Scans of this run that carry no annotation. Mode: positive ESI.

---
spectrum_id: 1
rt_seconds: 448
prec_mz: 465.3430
productMz: [147.1189, 149.1010, 155.0139, 165.0945, 166.0972, 189.1273, 294.3193, 312.3311, 381.2775, 427.3593, 463.2977]
abundance: [11, 15, 9, 100, 23, 12, 45, 8, 11, 8, 16]

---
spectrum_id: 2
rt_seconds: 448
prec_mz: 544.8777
productMz: [117.0956, 184.0735, 233.1751, 236.0809, 313.2006, 317.1566, 375.1959, 433.2396, 487.2793, 491.2806, 518.3391, 518.8480, 523.3224, 543.3619]
abundance: [63, 43, 32, 27, 35, 53, 42, 43, 100, 30, 61, 37, 27, 46]

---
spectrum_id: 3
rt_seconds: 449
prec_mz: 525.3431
productMz: [104.1111, 117.0938, 125.0038, 184.0763, 185.0790, 341.3063, 389.2191, 496.3365, 496.8327, 506.3641]
abundance: [19, 6, 7, 100, 6, 11, 5, 11, 8, 5]

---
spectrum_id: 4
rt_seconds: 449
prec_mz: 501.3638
productMz: [87.0486, 175.1325, 467.3095, 467.8111, 468.3116, 498.3657, 499.3219, 499.3761, 501.3566]
abundance: [4, 2, 14, 7, 3, 3, 12, 11, 100]

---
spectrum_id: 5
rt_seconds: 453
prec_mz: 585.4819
productMz: [81.0747, 95.0898, 97.1046, 103.0796, 109.1048, 121.1044, 123.1206, 131.0732, 133.1053, 135.1202, 137.1350, 147.1185, 149.0993, 151.1511, 153.1281, 161.1349, 165.0930, 173.1355, 175.1355, 187.1366, 217.1977, 235.2067, 243.2165, 253.2158, 261.2228, 262.2241, 279.2339, 280.2393, 297.2420, 298.2446, 547.3456, 547.8499, 567.4655, 583.3584, 583.8029, 583.8590]
abundance: [7, 13, 5, 11, 14, 8, 13, 29, 6, 8, 5, 6, 5, 5, 6, 5, 12, 5, 7, 6, 7, 6, 10, 7, 24, 8, 100, 18, 23, 6, 26, 15, 10, 83, 6, 47]

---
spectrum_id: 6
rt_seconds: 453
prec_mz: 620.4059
productMz: [103.0807, 117.0946, 131.0740, 142.9456, 157.1069, 165.0950, 175.1353, 189.1134, 233.1771, 327.1861, 353.2022, 371.2073, 371.2395, 405.2124, 443.3500, 520.2731, 540.0051, 584.3874, 584.8876, 585.3836, 591.3899, 591.8919, 617.3548, 617.4030, 618.4405, 618.8945]
abundance: [13, 47, 79, 13, 13, 21, 36, 20, 21, 18, 15, 19, 11, 10, 10, 10, 22, 100, 75, 34, 21, 11, 14, 26, 10, 10]

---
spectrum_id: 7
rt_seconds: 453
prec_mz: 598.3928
productMz: [95.0893, 103.0463, 103.0796, 117.0936, 123.0474, 131.0737, 141.0229, 147.0474, 161.1333, 175.1366, 279.2346, 313.1996, 361.1889, 369.3530, 403.2239, 403.3581, 404.3653, 419.2307, 462.2682, 477.2643, 562.3729, 562.8704, 563.3724, 569.3751, 569.8772, 595.3046]
abundance: [9, 9, 11, 39, 9, 97, 8, 8, 13, 38, 9, 11, 12, 11, 10, 20, 10, 8, 21, 11, 100, 58, 25, 15, 13, 8]

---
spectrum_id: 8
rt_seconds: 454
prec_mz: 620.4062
productMz: [89.0634, 99.0833, 103.0418, 115.0812, 117.0939, 131.0749, 133.0893, 163.1015, 165.0923, 175.1359, 189.1117, 230.1196, 233.1779, 313.1969, 347.1767, 371.2301, 389.2504, 405.2148, 540.0112, 558.0226, 579.3387, 584.3862, 584.8814, 585.3879, 585.8871, 591.3951, 591.8966, 592.9009, 617.3900, 617.4357]
abundance: [19, 18, 18, 19, 87, 75, 19, 17, 29, 63, 19, 19, 52, 18, 28, 20, 19, 36, 50, 17, 16, 100, 65, 32, 27, 55, 57, 17, 31, 28]

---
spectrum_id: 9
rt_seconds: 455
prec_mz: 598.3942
productMz: [87.0487, 103.0423, 103.0779, 115.0770, 117.0950, 123.0475, 131.0742, 147.0695, 175.1364, 233.1760, 234.1819, 279.2330, 303.1457, 331.2086, 361.1849, 403.3584, 419.2247, 457.3311, 462.2689, 477.2650, 488.3416, 535.3093, 562.3702, 562.8712, 563.3773, 569.3796, 569.8703, 570.3840, 593.3458, 595.2982]
abundance: [27, 32, 17, 20, 57, 18, 56, 16, 74, 26, 14, 16, 18, 14, 41, 43, 18, 25, 19, 18, 18, 13, 100, 42, 16, 32, 25, 19, 23, 20]

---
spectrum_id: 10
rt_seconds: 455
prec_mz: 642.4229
productMz: [87.0508, 99.0841, 103.0417, 117.0949, 126.0227, 131.0742, 135.1207, 147.1215, 157.1096, 165.0937, 166.0955, 175.1348, 186.1263, 199.0240, 233.1798, 277.2224, 313.2017, 333.1564, 363.1913, 391.1976, 449.2422, 465.3676, 469.3655, 470.3697, 507.2769, 565.3187, 566.3199, 606.3960, 606.8840, 607.3862, 613.4059, 613.9067, 623.3591, 627.3848]
abundance: [7, 12, 6, 36, 6, 10, 6, 6, 9, 97, 11, 18, 8, 9, 8, 6, 11, 10, 6, 7, 11, 9, 100, 38, 9, 12, 8, 15, 13, 7, 13, 9, 11, 7]

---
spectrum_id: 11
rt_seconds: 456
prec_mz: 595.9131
productMz: [87.0495, 99.0858, 103.0424, 108.0913, 117.0955, 123.0472, 131.0750, 147.0688, 151.0783, 157.1066, 157.1253, 175.0590, 175.1362, 205.1101, 233.1779, 255.1565, 303.1430, 313.2009, 361.1856, 389.2484, 403.3505, 419.2271, 429.2949, 457.3266, 462.2695, 477.2638, 525.3430, 535.3117, 536.3170, 562.3729, 569.3798, 569.8860, 593.3484]
abundance: [32, 24, 22, 20, 100, 24, 22, 14, 19, 14, 16, 16, 67, 26, 48, 12, 12, 16, 37, 18, 25, 31, 13, 18, 16, 30, 19, 31, 15, 24, 44, 19, 42]

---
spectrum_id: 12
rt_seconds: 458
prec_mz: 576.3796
productMz: [87.0482, 99.0846, 103.0426, 114.0446, 115.0788, 117.0943, 133.0648, 147.1228, 157.1057, 157.1266, 175.1357, 184.0755, 214.0832, 217.1981, 226.0852, 233.1770, 235.2124, 253.2183, 255.1631, 258.0578, 276.0668, 277.0670, 313.2034, 317.1580, 331.2104, 375.1998, 389.2566, 433.2415, 491.2882, 540.3559, 540.8589, 547.3665, 547.8647, 549.3257]
abundance: [27, 32, 39, 15, 13, 65, 22, 20, 20, 29, 80, 18, 17, 29, 37, 25, 21, 14, 25, 15, 100, 14, 26, 24, 27, 38, 18, 26, 33, 15, 24, 57, 23, 27]

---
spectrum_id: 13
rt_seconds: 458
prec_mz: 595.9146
productMz: [87.0485, 99.0840, 103.0427, 115.0780, 117.0940, 131.0745, 147.0684, 151.0793, 157.1079, 157.1256, 175.1352, 176.1404, 233.1766, 303.1430, 311.2199, 313.2003, 337.2563, 361.1885, 389.2518, 403.3602, 419.2264, 447.2935, 462.2700, 477.2687, 525.3453, 535.3109, 562.3738, 569.3841, 569.8809, 592.4004, 593.3575, 594.3606]
abundance: [25, 14, 45, 21, 87, 17, 20, 22, 20, 27, 100, 18, 29, 22, 25, 23, 14, 30, 33, 13, 20, 20, 21, 27, 15, 31, 14, 49, 29, 31, 50, 17]

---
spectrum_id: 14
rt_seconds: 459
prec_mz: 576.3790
productMz: [81.0377, 87.0486, 99.0850, 103.0419, 115.0790, 117.0953, 133.0640, 144.0139, 156.0512, 161.0840, 175.1367, 201.0370, 217.1944, 226.0836, 233.1763, 235.2063, 253.2171, 258.0587, 276.0658, 313.2010, 331.2102, 375.2009, 389.2505, 433.2403, 491.2821, 540.3505, 547.3075, 547.3632, 547.8690, 548.3680, 549.3204, 574.3636, 574.4012]
abundance: [18, 29, 21, 48, 23, 82, 23, 16, 19, 27, 39, 25, 20, 36, 19, 24, 20, 16, 100, 34, 26, 32, 18, 47, 28, 26, 16, 70, 26, 21, 31, 15, 17]

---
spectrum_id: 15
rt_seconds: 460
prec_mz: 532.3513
productMz: [87.0497, 99.0858, 103.0794, 115.0804, 117.0937, 131.0744, 175.1371, 180.0763, 447.2937, 496.3326, 496.8319, 497.3370, 497.8350]
abundance: [7, 8, 7, 6, 11, 31, 6, 6, 10, 100, 72, 29, 12]

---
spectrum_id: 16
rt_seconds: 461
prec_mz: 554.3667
productMz: [115.0820, 117.0950, 133.0878, 145.0876, 157.1240, 175.1341, 233.1786, 313.2809, 331.1691, 331.2108, 371.2306, 389.2172, 447.2523, 487.2987, 505.2982, 518.8440, 525.3490, 525.8577]
abundance: [20, 99, 26, 20, 19, 63, 40, 30, 21, 24, 20, 66, 37, 20, 47, 23, 100, 35]

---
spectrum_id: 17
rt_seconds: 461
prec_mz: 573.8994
productMz: [89.0636, 95.0846, 99.0817, 103.0415, 115.0787, 117.0951, 131.0720, 133.0893, 135.1203, 147.1203, 175.1300, 177.1118, 233.1749, 253.2161, 276.0671, 371.2392, 375.2014, 389.2531, 433.2364, 491.2685, 540.3541, 547.8721, 571.3904, 571.4485]
abundance: [54, 25, 21, 44, 32, 100, 36, 50, 31, 29, 26, 32, 24, 20, 67, 20, 37, 23, 37, 24, 33, 45, 29, 21]

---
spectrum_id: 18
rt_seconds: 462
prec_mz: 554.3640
productMz: [87.0499, 99.0841, 108.0905, 117.0582, 117.0931, 131.0773, 175.1006, 175.1367, 223.1074, 233.1741, 255.1600, 313.1974, 314.2734, 331.2005, 389.2176, 389.2513, 429.2766, 447.2566, 447.2962, 487.2955, 505.3007, 525.3571, 525.8552, 526.3558, 551.3615, 554.3558]
abundance: [2, 1, 1, 1, 4, 1, 1, 2, 1, 1, 1, 1, 1, 1, 3, 2, 1, 3, 1, 1, 3, 4, 3, 1, 1, 100]

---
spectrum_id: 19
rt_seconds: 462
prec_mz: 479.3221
productMz: [165.0932, 184.0761, 187.0385, 327.1976, 341.3050, 395.2580]
abundance: [100, 26, 41, 65, 32, 71]

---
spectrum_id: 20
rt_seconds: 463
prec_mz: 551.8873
productMz: [87.0469, 89.0620, 99.0863, 115.0773, 117.0589, 117.0955, 133.0896, 175.0943, 175.1351, 184.0758, 233.1803, 252.1322, 255.1600, 310.1837, 331.1681, 389.2130, 447.2591, 448.2657, 487.3150, 505.2980, 518.3452, 525.3589, 525.8597, 549.3517]
abundance: [16, 16, 16, 21, 18, 78, 19, 20, 54, 21, 25, 22, 20, 17, 19, 33, 46, 23, 17, 44, 21, 100, 62, 33]

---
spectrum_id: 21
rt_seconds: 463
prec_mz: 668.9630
productMz: [103.0802, 108.0908, 117.0942, 131.0738, 175.1315, 233.1778, 313.2016, 403.2324, 635.4179, 635.9193, 636.4185, 665.4213, 665.9308, 666.4795, 667.3882]
abundance: [13, 13, 30, 100, 13, 10, 10, 11, 67, 39, 11, 12, 17, 11, 19]

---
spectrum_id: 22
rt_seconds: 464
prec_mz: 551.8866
productMz: [115.0815, 117.0559, 117.0946, 175.1382, 184.0754, 313.1955, 331.1765, 389.2143, 389.2507, 447.2608, 487.3051, 505.3007, 525.3503, 525.8539]
abundance: [35, 39, 80, 31, 27, 26, 39, 62, 49, 44, 20, 41, 100, 51]

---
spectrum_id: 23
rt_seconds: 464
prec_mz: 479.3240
productMz: [104.1111, 133.0890, 165.0945, 283.1830, 306.2843]
abundance: [40, 100, 50, 40, 48]

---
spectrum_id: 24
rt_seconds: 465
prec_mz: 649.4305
productMz: [89.0671, 103.0436, 103.0795, 115.0797, 117.0943, 131.0735, 132.0739, 133.0873, 155.0137, 175.1364, 189.1152, 327.3029, 331.2098, 335.2583, 336.2597, 613.4060, 613.9074, 614.4100, 614.9056, 620.4077, 646.4614, 647.4039, 647.4543]
abundance: [9, 19, 25, 11, 39, 65, 8, 11, 11, 35, 12, 8, 9, 100, 18, 80, 46, 20, 12, 9, 10, 8, 26]

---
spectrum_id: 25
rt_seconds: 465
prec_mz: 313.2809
productMz: [67.0600, 69.0769, 79.0594, 81.0744, 83.0901, 91.0573, 93.0731, 95.0529, 95.0895, 96.0912, 97.0705, 97.1057, 105.0506, 105.0741, 107.0898, 109.1052, 111.0851, 119.0892, 121.1048, 122.1094, 123.1211, 125.1003, 133.1055, 135.1215, 137.1378, 147.1201, 149.1364, 151.1135, 161.1354, 163.1511, 175.1532, 177.1693, 181.1584, 245.2293, 263.2392, 281.2570]
abundance: [11, 27, 16, 63, 41, 17, 45, 13, 100, 12, 20, 35, 10, 16, 45, 87, 11, 33, 53, 10, 33, 13, 48, 53, 11, 47, 36, 10, 24, 19, 20, 11, 14, 14, 17, 9]

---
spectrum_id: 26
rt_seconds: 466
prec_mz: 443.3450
productMz: [95.0899, 105.0753, 107.0881, 109.1064, 119.0876, 123.1201, 133.1064, 135.1198, 147.1194, 149.0987, 149.1381, 161.1345, 163.1498, 165.0926, 175.1490, 177.1672, 189.1656, 191.1111, 229.1951, 269.2289]
abundance: [100, 28, 38, 31, 30, 30, 31, 50, 49, 44, 39, 29, 26, 51, 23, 40, 24, 29, 27, 25]

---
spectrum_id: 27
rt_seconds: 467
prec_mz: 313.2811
productMz: [67.0590, 69.0749, 79.0592, 81.0744, 82.0789, 83.0896, 91.0571, 93.0745, 95.0897, 96.0926, 97.0696, 97.1051, 105.0746, 107.0894, 109.1046, 111.0831, 111.1205, 119.0893, 121.1052, 123.1206, 125.0988, 133.1051, 135.1200, 137.0979, 137.1364, 139.1151, 147.1201, 149.1357, 151.1150, 161.1358, 163.1507, 165.1318, 175.1524, 179.1450, 189.1684, 245.2309]
abundance: [8, 18, 12, 52, 5, 25, 9, 27, 100, 7, 13, 25, 15, 37, 46, 8, 6, 22, 28, 26, 10, 43, 29, 7, 8, 6, 24, 23, 7, 23, 19, 6, 15, 5, 9, 13]

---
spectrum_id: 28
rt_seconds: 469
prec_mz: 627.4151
productMz: [99.0852, 103.0427, 108.0898, 117.0936, 119.0741, 147.0672, 157.1268, 175.1369, 176.1407, 186.1266, 205.1085, 233.1759, 255.1589, 303.1426, 313.1981, 317.1773, 335.1915, 361.1820, 362.1926, 371.2400, 389.2491, 419.2228, 447.2885, 477.2642, 535.3081, 591.8936, 593.3513, 594.3528, 598.3983, 598.8960, 599.4095]
abundance: [27, 42, 21, 100, 16, 26, 20, 85, 15, 17, 18, 58, 23, 20, 27, 28, 29, 42, 18, 15, 42, 61, 33, 52, 42, 18, 42, 16, 40, 29, 17]

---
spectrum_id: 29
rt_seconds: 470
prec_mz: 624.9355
productMz: [79.0701, 87.0484, 103.0429, 108.0893, 117.0948, 147.0675, 157.1026, 157.1252, 165.0930, 175.1367, 186.1265, 205.1096, 233.1763, 255.1588, 303.1405, 313.2001, 335.1895, 348.2897, 361.1842, 389.2508, 419.2242, 447.2893, 477.2686, 505.3442, 535.3105, 540.0024, 593.3513, 594.3505, 598.3988, 598.8970, 621.4276, 621.9021, 622.0266, 622.4166, 623.0309]
abundance: [6, 8, 29, 7, 58, 8, 7, 16, 9, 36, 13, 6, 19, 12, 6, 11, 8, 6, 13, 17, 18, 9, 23, 6, 13, 7, 21, 6, 15, 9, 13, 6, 100, 9, 16]

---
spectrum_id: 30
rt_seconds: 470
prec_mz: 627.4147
productMz: [87.0482, 99.0833, 103.0424, 117.0947, 118.0998, 147.0694, 157.1069, 157.1256, 175.1359, 186.1258, 233.1754, 303.1426, 313.1971, 331.2102, 361.1831, 371.2402, 389.2535, 419.2281, 447.2964, 477.2656, 478.2672, 505.3362, 535.3102, 593.3480, 594.3541, 598.3976, 598.9016, 599.4025, 599.9063]
abundance: [15, 21, 34, 100, 12, 19, 13, 21, 68, 14, 26, 22, 25, 23, 43, 21, 15, 46, 18, 37, 11, 13, 31, 33, 18, 51, 35, 13, 11]

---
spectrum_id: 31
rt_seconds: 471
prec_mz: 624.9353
productMz: [99.0826, 103.0422, 115.0780, 117.0945, 118.0957, 131.0716, 147.0670, 157.1074, 175.1360, 176.1391, 186.1273, 205.1120, 233.1761, 255.1597, 263.1519, 303.1461, 313.1988, 361.1854, 371.2484, 389.2536, 419.2232, 477.2687, 477.9961, 535.3062, 539.9993, 558.0100, 591.3945, 593.3438, 594.3622, 598.4060, 598.9004, 621.4138, 621.9252, 622.0272, 623.0298]
abundance: [7, 18, 8, 45, 7, 6, 8, 7, 31, 7, 7, 9, 14, 7, 5, 7, 8, 16, 6, 12, 14, 16, 6, 8, 7, 8, 5, 18, 5, 8, 16, 15, 6, 100, 14]

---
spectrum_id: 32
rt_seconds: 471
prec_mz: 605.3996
productMz: [87.0494, 99.0848, 103.0434, 108.0890, 115.0818, 117.0949, 157.1220, 161.0830, 165.0936, 166.0978, 175.1349, 233.1754, 291.2182, 313.2012, 331.2126, 371.2394, 375.2003, 389.2513, 431.3918, 433.2411, 471.3481, 491.2816, 492.2819, 549.3330, 576.3805, 576.8895, 602.3766]
abundance: [6, 6, 6, 8, 5, 18, 5, 5, 100, 4, 17, 7, 5, 6, 5, 6, 10, 7, 11, 11, 5, 8, 4, 7, 12, 7, 6]

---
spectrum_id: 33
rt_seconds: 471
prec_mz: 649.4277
productMz: [87.0487, 99.0855, 103.0425, 115.0767, 117.0946, 131.0744, 165.0863, 175.1346, 186.1258, 199.0228, 244.1704, 255.1603, 313.2003, 331.2129, 335.2578, 347.1775, 389.2512, 405.2094, 471.3788, 472.3841, 521.2932, 579.3361, 620.3995, 620.9141, 637.3771, 646.4156, 646.4714, 647.3409, 647.4238]
abundance: [12, 14, 11, 17, 55, 13, 12, 26, 10, 14, 9, 14, 11, 9, 91, 13, 15, 20, 100, 38, 12, 17, 19, 12, 20, 14, 15, 9, 43]

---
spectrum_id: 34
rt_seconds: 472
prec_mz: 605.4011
productMz: [87.0490, 101.0986, 103.0430, 108.0893, 117.0946, 121.1060, 157.1059, 157.1284, 161.0828, 165.0937, 166.0968, 175.1359, 233.1814, 313.1994, 317.1552, 331.2112, 375.2003, 389.2536, 431.3908, 433.2419, 434.2413, 447.2946, 471.3382, 491.2812, 547.3359, 547.6859, 548.0412, 549.3229, 569.3770, 576.3839, 576.8900, 577.3847, 602.3906, 603.4113]
abundance: [8, 8, 25, 6, 27, 6, 8, 7, 8, 100, 9, 26, 10, 12, 10, 7, 15, 11, 12, 22, 7, 11, 6, 13, 6, 6, 6, 21, 8, 28, 20, 8, 7, 10]

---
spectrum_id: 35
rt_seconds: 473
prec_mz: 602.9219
productMz: [99.0831, 103.0441, 108.0852, 115.0794, 117.0952, 131.0745, 157.1089, 161.0845, 163.1180, 165.0938, 175.1366, 186.1264, 219.1244, 233.1745, 313.1962, 317.1655, 331.2076, 371.2413, 375.1991, 389.2541, 390.2550, 433.2393, 434.2475, 447.2891, 489.2628, 491.2813, 505.3273, 549.3255, 576.3812, 576.8870, 599.4031, 601.3544, 601.4008]
abundance: [33, 53, 13, 23, 94, 21, 36, 18, 14, 100, 78, 18, 27, 29, 29, 26, 13, 24, 28, 46, 17, 35, 17, 18, 13, 40, 18, 42, 58, 26, 16, 14, 20]

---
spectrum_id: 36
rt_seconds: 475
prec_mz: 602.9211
productMz: [103.0416, 117.0955, 157.1021, 157.1255, 165.0930, 175.1365, 313.2028, 317.1572, 331.2162, 375.2014, 433.2398, 491.2747, 543.0218, 549.3217, 576.3940, 576.8904, 599.3977, 599.8994, 601.4086]
abundance: [33, 62, 27, 33, 100, 69, 41, 28, 28, 38, 57, 31, 46, 55, 42, 43, 43, 43, 37]

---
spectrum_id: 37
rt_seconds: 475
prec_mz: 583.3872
productMz: [87.0476, 117.0594, 117.0941, 157.1085, 157.1216, 175.1365, 176.1360, 255.1563, 313.2025, 331.1742, 331.2126, 371.2007, 371.2326, 389.2153, 429.2787, 447.2552, 505.3011, 505.3354, 528.0164, 547.3727, 554.3735, 554.8766, 555.3795, 563.3408]
abundance: [17, 23, 73, 15, 21, 22, 17, 15, 30, 13, 20, 21, 19, 37, 22, 49, 21, 18, 13, 22, 100, 52, 21, 34]

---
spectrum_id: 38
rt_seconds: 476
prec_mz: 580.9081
productMz: [87.0478, 99.0852, 117.0580, 117.0942, 157.1020, 157.1249, 175.1349, 233.1726, 291.2163, 313.2035, 331.1702, 331.2106, 339.2926, 389.2148, 389.2470, 447.2561, 447.3038, 449.2605, 505.3002, 506.3055, 545.3572, 546.3719, 554.3719, 554.8754, 563.3367, 577.3868, 578.3842, 579.3012]
abundance: [28, 18, 62, 78, 21, 22, 63, 23, 21, 17, 21, 15, 16, 46, 30, 43, 20, 21, 53, 17, 17, 17, 100, 42, 50, 16, 18, 19]

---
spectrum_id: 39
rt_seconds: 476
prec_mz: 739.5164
productMz: [86.1007, 87.0483, 116.0741, 117.0945, 120.0836, 121.0883, 133.0862, 157.1262, 175.1339, 233.1688, 234.1722, 261.1615, 263.1409, 264.1437, 336.2892, 346.2739, 347.2757, 364.2859, 389.2466, 459.3585, 460.3606, 477.3692, 478.3668, 624.4342, 625.4341, 737.4843, 737.9866]
abundance: [63, 6, 50, 15, 61, 6, 4, 4, 10, 24, 4, 21, 100, 19, 6, 18, 7, 15, 4, 91, 33, 13, 6, 8, 5, 100, 83]

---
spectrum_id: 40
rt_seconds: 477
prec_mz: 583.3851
productMz: [117.0586, 117.0944, 157.1046, 175.0983, 175.1349, 313.1539, 313.2015, 331.1707, 389.2142, 389.2567, 447.2616, 505.2966, 528.0113, 545.3683, 554.3714, 554.8857, 555.3746, 561.3228, 563.3524, 564.3437, 581.4083]
abundance: [46, 40, 16, 20, 47, 17, 21, 25, 25, 23, 52, 53, 16, 18, 100, 48, 29, 18, 22, 16, 16]

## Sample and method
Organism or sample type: Mus musculus
Acquired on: impact
Sample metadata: method: LC-MS C18 positive ESI, maXis Impact; material: feces; infection phase: post; latitude and longitude as deposited: 32.84 N, 117.26 W; health: healthy; treatment: uninfected control; time: day 7 post-infection; extract: 50% methanol
Repository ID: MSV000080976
